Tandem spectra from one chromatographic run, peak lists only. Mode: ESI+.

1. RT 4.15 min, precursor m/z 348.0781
strong (>30%): 199.0266 261.0091
medium (5-30%): 211.9985 227.0213
weak (<5%): 88.0755

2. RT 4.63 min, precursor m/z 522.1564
strong (>30%): 261.0090
medium (5-30%): 199.0264 227.0213

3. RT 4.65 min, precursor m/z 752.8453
strong (>30%): 264.1038
medium (5-30%): 386.1633 508.2235

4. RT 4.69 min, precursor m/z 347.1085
strong (>30%): 261.0093 347.1085
medium (5-30%): 139.0857 199.0265 211.9975 227.0220

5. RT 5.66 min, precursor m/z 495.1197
strong (>30%): 199.0264 235.1206 261.0089
medium (5-30%): 110.0717 211.9976 227.0214 245.9853 495.1192

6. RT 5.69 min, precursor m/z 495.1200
strong (>30%): 235.1204 261.0091
medium (5-30%): 110.0719 199.0261 211.9979 227.0211 495.1192

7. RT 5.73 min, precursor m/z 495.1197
strong (>30%): 235.1208
medium (5-30%): 110.0718 199.0267 211.9977 227.0214 261.0089 495.1182

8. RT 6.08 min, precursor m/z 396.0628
strong (>30%): 136.0627 261.0088
medium (5-30%): 199.0260 211.9977 227.0209 245.9849

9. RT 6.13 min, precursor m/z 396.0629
strong (>30%): 136.0627 261.0089
medium (5-30%): 199.0260 211.9975 227.0212 245.9855

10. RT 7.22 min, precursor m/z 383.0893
strong (>30%): 169.0772
medium (5-30%): 181.0324 215.0206

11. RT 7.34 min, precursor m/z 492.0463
strong (>30%): 215.0210 261.0087
medium (5-30%): 199.0260 227.0210 492.0462
weak (<5%): 167.0168

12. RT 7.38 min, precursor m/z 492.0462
strong (>30%): 215.0207 261.0088
medium (5-30%): 199.0259 227.0204 492.0471
weak (<5%): 139.0215

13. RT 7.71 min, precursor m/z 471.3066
strong (>30%): 471.3063
medium (5-30%): 123.1172 202.1079 324.2179
weak (<5%): 81.0685

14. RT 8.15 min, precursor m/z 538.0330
strong (>30%): 199.0257 227.0208 261.0085
medium (5-30%): 211.9967 538.0325

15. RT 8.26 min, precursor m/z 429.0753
strong (>30%): 169.0770 199.0257 261.0084
medium (5-30%): 211.9976 227.0206 245.9851 429.0765

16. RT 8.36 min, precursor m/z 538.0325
strong (>30%): 199.0258 261.0084
medium (5-30%): 211.9969 227.0208 538.0339

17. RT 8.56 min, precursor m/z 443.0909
strong (>30%): 183.0927 199.0255 261.0082
medium (5-30%): 184.0960 211.9971 227.0208 245.9850 443.0915

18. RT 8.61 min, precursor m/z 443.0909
strong (>30%): 183.0925 199.0256 261.0082
medium (5-30%): 184.0955 211.9972 227.0208 245.9851 443.0919
weak (<5%): 171.0304

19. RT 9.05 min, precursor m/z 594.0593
strong (>30%): 199.0252 227.0205 261.0080
medium (5-30%): 211.9962 334.0604 594.0579

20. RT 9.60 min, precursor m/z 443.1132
strong (>30%): 195.1136 199.0255 261.0083
medium (5-30%): 122.0973 227.0212

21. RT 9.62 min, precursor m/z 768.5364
strong (>30%): 376.2605 398.2422
medium (5-30%): 393.2869 395.2335
weak (<5%): 582.8584

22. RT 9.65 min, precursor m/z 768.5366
strong (>30%): 376.2607 398.2424
medium (5-30%): 393.2873

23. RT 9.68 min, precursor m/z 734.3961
strong (>30%): 128.0711 139.0507 145.0977 734.3949
medium (5-30%): 70.0276 197.0933
weak (<5%): 147.1133 266.1139 337.2382

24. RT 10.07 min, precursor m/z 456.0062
strong (>30%): 456.0060
medium (5-30%): 374.0174 375.9742 393.9887 408.0032 425.9607
weak (<5%): 273.9256

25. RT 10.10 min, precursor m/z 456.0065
strong (>30%): 456.0066
medium (5-30%): 374.0165 376.0313 393.9885 408.0043 425.9602
weak (<5%): 375.0211

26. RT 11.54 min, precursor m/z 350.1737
strong (>30%): 136.0533 350.1742
medium (5-30%): 138.0506 256.1563
weak (<5%): 81.0695

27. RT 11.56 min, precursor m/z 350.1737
strong (>30%): 124.1129 136.0531 350.1736
medium (5-30%): 138.0502 289.9807
weak (<5%): 81.0696

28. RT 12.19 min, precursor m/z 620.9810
strong (>30%): 343.9904 540.0052 620.9789
medium (5-30%): 413.9784

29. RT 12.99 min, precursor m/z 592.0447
strong (>30%): 199.0263 261.0090
medium (5-30%): 211.9981 227.0215 245.9854

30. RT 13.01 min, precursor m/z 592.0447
strong (>30%): 261.0091
medium (5-30%): 199.0264 211.9979 227.0217 245.9858

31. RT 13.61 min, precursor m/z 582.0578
strong (>30%): 261.0090
medium (5-30%): 199.0261 211.9980 227.0210 245.9850

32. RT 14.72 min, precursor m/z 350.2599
strong (>30%): 131.0025 350.2587
medium (5-30%): 95.0854 112.0292 231.1445 295.1964 313.2073
weak (<5%): 71.0855

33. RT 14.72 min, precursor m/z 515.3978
strong (>30%): 231.1444 350.2588 515.3959
medium (5-30%): 85.1020 112.0287 131.0028 223.0511 240.1506 295.1960 313.2073 387.2435

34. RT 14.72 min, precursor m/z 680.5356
strong (>30%): 350.2593 353.2675
medium (5-30%): 231.1447 515.3960

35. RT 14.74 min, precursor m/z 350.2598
strong (>30%): 131.0026 295.1962 350.2587
medium (5-30%): 95.0858 112.0289 231.1458 313.2066 331.2194

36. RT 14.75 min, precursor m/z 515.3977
strong (>30%): 231.1445 350.2589 515.3956
medium (5-30%): 95.0862 112.0288 131.0025 223.0505 240.1500 295.1959 313.2065 331.2170 387.2429
weak (<5%): 359.2648

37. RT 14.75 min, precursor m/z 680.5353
strong (>30%): 350.2592 353.2675
medium (5-30%): 231.1446 354.2711 515.3967

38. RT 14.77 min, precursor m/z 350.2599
strong (>30%): 131.0027 295.1959 350.2594
medium (5-30%): 95.0857 112.0291 231.1446 313.2072

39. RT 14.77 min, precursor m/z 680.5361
strong (>30%): 350.2592 353.2675
medium (5-30%): 231.1446 515.3965

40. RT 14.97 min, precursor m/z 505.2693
strong (>30%): 136.0536 505.2681
medium (5-30%): 124.1132 138.0507

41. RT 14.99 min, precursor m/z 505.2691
strong (>30%): 136.0539 505.2679
medium (5-30%): 124.1134 138.0509
weak (<5%): 162.0697

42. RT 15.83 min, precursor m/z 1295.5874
strong (>30%): 659.2859 660.2896 1295.5853
medium (5-30%): 637.3054 977.9368 1293.5822
weak (<5%): 974.9302

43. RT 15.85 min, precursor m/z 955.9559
strong (>30%): 581.2438 637.3058

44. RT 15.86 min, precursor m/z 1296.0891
strong (>30%): 659.2877 660.2915
medium (5-30%): 637.3072 977.9359 1293.5842 1294.0875
weak (<5%): 974.9358

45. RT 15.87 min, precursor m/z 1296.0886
strong (>30%): 659.2877 660.2913
medium (5-30%): 637.3059 977.9368 1293.5858 1294.0907

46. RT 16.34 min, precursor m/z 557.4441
strong (>30%): 245.1606 378.2900 557.4429
medium (5-30%): 85.1010 112.0286 323.2267 341.2371 415.2748
weak (<5%): 71.0855

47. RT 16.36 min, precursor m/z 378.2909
strong (>30%): 131.0028 378.2899
medium (5-30%): 95.0858 112.0293 223.0503 323.2271 341.2377

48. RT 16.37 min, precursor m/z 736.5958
strong (>30%): 378.2903 381.2986
medium (5-30%): 557.4424
weak (<5%): 245.1603

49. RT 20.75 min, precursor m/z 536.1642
strong (>30%): 73.0456 147.0663 149.0455 281.0518 299.0624
medium (5-30%): 207.0335 221.0851 223.0646 225.0437 239.0962 265.0206 326.9665 341.0184 344.9770 415.0375 503.1072 519.1379 536.1645

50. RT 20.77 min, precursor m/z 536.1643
strong (>30%): 147.0662 149.0455 281.0522 299.0624
medium (5-30%): 73.0457 207.0329 221.0856 223.0643 225.0439 265.0205 326.9669 341.0178 344.9775 415.0369 503.1067 519.1388 536.1644
weak (<5%): 239.0961

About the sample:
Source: Burkholderia cenocepacia
MS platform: impact II
Preparation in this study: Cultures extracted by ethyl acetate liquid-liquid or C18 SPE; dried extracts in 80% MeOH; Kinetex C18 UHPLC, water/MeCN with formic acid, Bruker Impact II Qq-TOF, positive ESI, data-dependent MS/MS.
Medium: LB
Extract: ethyl acetate liquid-liquid
Strain: J2315
Time: 24 h
Treatment: vehicle (DMSO)
Data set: Burkholderia trimethoprim SCFM2vsLB
Keywords: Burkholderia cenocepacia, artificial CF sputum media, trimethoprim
